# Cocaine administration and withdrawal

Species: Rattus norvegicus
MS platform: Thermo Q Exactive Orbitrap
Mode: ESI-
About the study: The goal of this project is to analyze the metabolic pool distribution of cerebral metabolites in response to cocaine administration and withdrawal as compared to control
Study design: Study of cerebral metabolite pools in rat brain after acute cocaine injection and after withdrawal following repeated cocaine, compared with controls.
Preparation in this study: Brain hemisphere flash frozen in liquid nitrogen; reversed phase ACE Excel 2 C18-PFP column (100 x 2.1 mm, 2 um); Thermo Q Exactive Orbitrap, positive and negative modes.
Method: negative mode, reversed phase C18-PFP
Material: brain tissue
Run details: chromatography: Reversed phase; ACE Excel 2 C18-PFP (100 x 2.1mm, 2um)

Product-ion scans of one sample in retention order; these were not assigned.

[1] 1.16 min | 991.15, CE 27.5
323.21[13] / 383.18[65] / 384.13[35] / 485.18[560] / 486.10[525] / 503.04[12] / 504.01[11] / 605.10[113] / 606.06[149] / 665.02[289] / 666.04[523] / 707.39[41] / 708.27[74] / 749.04[79] / 750.08[237] / 767.00[32] / 767.96[89] / 827.26[387] / 828.04[999] / 828.86[25] / 869.28[27] / 870.31[135] / 911.47[93] / 912.10[345] / 929.32[23] / 929.98[119]

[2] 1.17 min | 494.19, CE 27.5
142.99[72] / 160.98[999] / 186.03[33] / 187.11[27] / 244.00[55] / 245.26[71] / 271.13[21] / 272.25[52] / 276.21[60] / 295.09[72] / 301.23[33] / 370.19[42] / 372.15[140] / 373.49[42] / 388.91[58] / 396.21[72] / 397.12[68] / 405.06[36] / 407.39[64] / 412.95[107] / 432.08[114] / 434.13[318] / 442.98[35] / 449.24[259] / 455.04[621] / 463.93[564] / 477.15[104] / 485.17[387]

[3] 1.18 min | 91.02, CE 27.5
58.86[59] / 71.02[107] / 88.91[37] / 90.92[999]

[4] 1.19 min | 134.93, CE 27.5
91.02[14] / 91.96[38] / 134.93[999]

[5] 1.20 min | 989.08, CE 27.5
340.97[33] / 383.10[60] / 442.98[30] / 485.18[524] / 502.96[163] / 545.25[69] / 574.82[34] / 587.01[32] / 604.95[318] / 647.16[43] / 665.03[969] / 707.20[101] / 749.05[322] / 766.96[129] / 827.01[999] / 869.32[86] / 911.10[293] / 928.49[20] / 929.15[99] / 971.18[21]

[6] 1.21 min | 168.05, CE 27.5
104.14[11] / 106.13[13] / 107.20[16] / 119.01[13] / 123.38[59] / 124.08[999] / 125.08[13] / 138.81[52] / 147.92[803] / 148.92[63] / 150.92[17] / 153.14[19] / 167.96[40]

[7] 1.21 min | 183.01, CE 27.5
139.03[16] / 164.87[999]

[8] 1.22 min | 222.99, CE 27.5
205.14[350] / 206.00[999]

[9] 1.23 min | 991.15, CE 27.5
340.99[25] / 383.09[45] / 485.15[311] / 486.25[268] / 502.97[130] / 504.05[88] / 545.30[34] / 546.31[27] / 588.06[24] / 605.02[138] / 605.99[181] / 648.19[25] / 665.04[527] / 666.04[905] / 707.24[31] / 708.13[87] / 749.15[104] / 750.13[279] / 767.04[48] / 768.07[140] / 827.33[402] / 828.09[999] / 829.07[63] / 870.28[154] / 911.29[59] / 912.12[471] / 929.36[29] / 930.15[218]

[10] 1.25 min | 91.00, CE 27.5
58.99[60] / 60.92[6] / 70.96[80] / 88.91[45] / 90.98[999]

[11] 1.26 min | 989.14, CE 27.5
340.99[15] / 383.23[99] / 485.21[632] / 503.05[85] / 545.27[66] / 574.99[32] / 586.51[11] / 587.23[16] / 604.43[49] / 605.06[240] / 647.20[46] / 665.02[860] / 707.19[68] / 748.63[31] / 749.24[240] / 766.99[82] / 827.03[999] / 869.27[106] / 910.52[44] / 911.14[257] / 928.91[108] / 971.22[16]

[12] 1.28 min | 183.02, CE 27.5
139.16[30] / 164.93[999]

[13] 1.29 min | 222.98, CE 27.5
71.93[10] / 116.03[47] / 163.14[15] / 179.05[19] / 203.98[11] / 205.19[448] / 205.97[999] / 223.10[14]

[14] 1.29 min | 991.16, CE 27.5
340.94[41] / 485.21[29] / 503.03[149] / 504.02[175] / 545.23[72] / 546.24[89] / 575.99[46] / 588.13[32] / 604.98[162] / 606.02[153] / 665.04[470] / 666.04[761] / 667.02[40] / 707.19[64] / 708.33[110] / 749.20[191] / 750.02[272] / 767.01[80] / 767.94[149] / 827.00[246] / 828.08[999] / 829.18[33] / 870.27[67] / 911.18[59] / 912.21[432] / 930.08[155] / 971.48[44] / 972.18[143]

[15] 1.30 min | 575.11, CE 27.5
214.19[49] / 214.99[85] / 222.21[51] / 237.98[254] / 258.26[54] / 262.21[72] / 265.82[66] / 277.10[58] / 340.02[263] / 355.07[77] / 375.90[182] / 389.24[93] / 429.52[55] / 460.05[40] / 463.94[66] / 475.77[132] / 494.09[449] / 495.20[128] / 496.11[105] / 510.14[71] / 515.16[594] / 531.27[411] / 532.17[110] / 536.17[999] / 543.15[99] / 545.24[647] / 556.53[524] / 557.33[173]

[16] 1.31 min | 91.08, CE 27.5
58.92[71] / 70.95[114] / 88.98[60] / 90.99[999]

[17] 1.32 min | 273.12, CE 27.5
200.97[999]

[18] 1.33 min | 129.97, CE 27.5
130.13[999]

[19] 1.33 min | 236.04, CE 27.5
191.97[999]

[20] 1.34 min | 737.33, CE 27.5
485.15[23] / 515.27[11] / 545.32[43] / 548.17[11] / 575.05[133] / 581.20[18] / 596.24[60] / 611.57[11] / 617.37[165] / 626.08[91] / 647.38[39] / 656.11[850] / 657.15[31] / 658.35[13] / 664.93[63] / 673.99[16] / 677.31[584] / 677.96[11] / 698.21[999] / 699.11[22] / 707.07[786] / 708.13[19] / 717.72[13]

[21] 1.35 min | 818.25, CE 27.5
383.16[13] / 485.05[55] / 502.91[14] / 617.31[46] / 626.07[36] / 656.06[402] / 657.45[18] / 677.30[343] / 678.23[19] / 698.16[186] / 707.18[215] / 737.17[999] / 738.28[35] / 743.19[12] / 758.28[721] / 779.15[952] / 779.76[21] / 788.22[413] / 800.47[22]

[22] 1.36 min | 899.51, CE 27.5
485.16[22] / 647.13[50] / 656.41[12] / 698.27[97] / 707.23[54] / 737.36[417] / 738.53[11] / 758.47[263] / 779.17[197] / 779.84[31] / 788.15[75] / 788.83[17] / 818.20[999] / 819.40[16] / 827.11[41] / 839.28[460] / 839.96[72] / 860.25[616] / 869.16[271] / 869.91[24]

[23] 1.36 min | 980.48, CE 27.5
485.25[29] / 647.09[41] / 665.08[16] / 677.39[32] / 728.09[72] / 728.78[24] / 737.09[27] / 779.40[110] / 788.21[66] / 809.11[14] / 818.28[481] / 820.26[18] / 827.01[22] / 839.47[283] / 860.19[234] / 860.89[42] / 869.06[135] / 869.72[32] / 899.33[999] / 903.13[16] / 905.50[15] / 919.43[14] / 920.22[413] / 920.91[67] / 941.47[606] / 950.21[230] / 950.84[112] / 953.28[29]

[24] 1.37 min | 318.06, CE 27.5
274.13[999]

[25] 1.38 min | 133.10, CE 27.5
133.14[999]

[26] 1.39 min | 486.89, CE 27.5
200.08[43] / 243.09[999]

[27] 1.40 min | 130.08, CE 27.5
130.13[999]

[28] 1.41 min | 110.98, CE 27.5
110.92[999]

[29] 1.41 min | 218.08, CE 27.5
87.93[999] / 146.07[78] / 173.00[10]

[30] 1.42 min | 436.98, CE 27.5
218.08[999]

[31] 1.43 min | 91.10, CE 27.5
59.03[74] / 70.98[105] / 88.98[52] / 90.93[999]

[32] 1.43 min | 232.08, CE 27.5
79.88[42] / 80.99[59] / 151.11[130] / 151.98[999] / 153.08[97]

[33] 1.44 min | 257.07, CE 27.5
124.97[999] / 215.96[31]

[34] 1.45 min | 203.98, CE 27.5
159.98[999] / 160.96[30]

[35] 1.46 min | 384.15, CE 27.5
128.96[77] / 131.05[15] / 134.02[32] / 134.98[999] / 136.03[41] / 143.89[12] / 176.05[181] / 177.06[11] / 187.98[243] / 189.09[14] / 248.06[698] / 249.11[42] / 254.05[205] / 255.01[33] / 269.18[11] / 282.98[30] / 339.10[17] / 340.07[12] / 366.11[15]

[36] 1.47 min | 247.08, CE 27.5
84.01[13] / 117.94[999] / 128.01[519]

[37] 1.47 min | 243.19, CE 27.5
125.18[12] / 156.04[31] / 180.04[60] / 198.07[999] / 199.00[48] / 200.25[24] / 201.15[131] / 226.09[19]

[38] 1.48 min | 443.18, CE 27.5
270.16[12] / 272.21[10] / 282.17[62] / 283.15[20] / 284.13[26] / 296.27[12] / 314.07[47] / 315.19[11] / 326.21[807] / 327.26[127] / 339.16[97] / 340.19[76] / 341.28[13] / 355.23[113] / 356.27[28] / 357.20[243] / 358.22[47] / 381.19[428] / 382.16[106] / 383.18[87] / 384.30[23] / 397.17[15] / 399.19[620] / 400.29[196] / 401.16[999] / 402.28[204] / 425.09[241] / 426.15[60]

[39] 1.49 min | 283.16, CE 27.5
96.84[999] / 149.92[26] / 203.09[475] / 204.13[46] / 265.07[24]

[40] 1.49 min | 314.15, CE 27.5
151.95[999]

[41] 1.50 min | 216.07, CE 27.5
79.98[151] / 80.92[119] / 95.99[38] / 136.00[999] / 137.04[100] / 171.13[14] / 186.07[12] / 197.11[26] / 216.01[115]

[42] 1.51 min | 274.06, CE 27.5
93.01[19] / 96.79[26] / 171.09[95] / 172.90[711] / 174.04[56] / 176.02[999] / 177.14[110] / 191.97[54] / 193.96[191] / 195.04[17] / 211.14[28] / 256.08[82] / 257.05[18]

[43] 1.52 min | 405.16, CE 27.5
122.10[14] / 125.05[10] / 139.91[21] / 151.97[195] / 164.14[27] / 179.06[57] / 182.10[91] / 212.18[74] / 221.09[79] / 230.01[10] / 272.01[270] / 285.10[13] / 289.97[456] / 293.08[18] / 316.31[16] / 344.06[51] / 362.07[999] / 366.52[29] / 386.19[21] / 387.07[39]

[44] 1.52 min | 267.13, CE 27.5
134.97[999] / 150.90[30]

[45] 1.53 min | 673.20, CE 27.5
267.05[840] / 405.10[999] / 406.16[24]

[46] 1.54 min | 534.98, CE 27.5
267.10[999]

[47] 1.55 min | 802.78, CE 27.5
267.15[502] / 534.95[999]

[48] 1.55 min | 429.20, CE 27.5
134.93[999] / 135.91[24] / 384.11[13]

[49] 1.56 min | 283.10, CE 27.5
150.98[999] / 151.96[28]

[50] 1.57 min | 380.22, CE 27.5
143.02[11] / 146.05[37] / 179.04[14] / 200.10[20] / 218.10[14] / 263.13[46] / 290.03[43] / 291.17[12] / 308.08[999] / 309.20[116] / 362.16[209] / 363.12[41]

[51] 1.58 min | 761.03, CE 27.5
308.21[11] / 378.07[11] / 380.13[999] / 477.11[10]
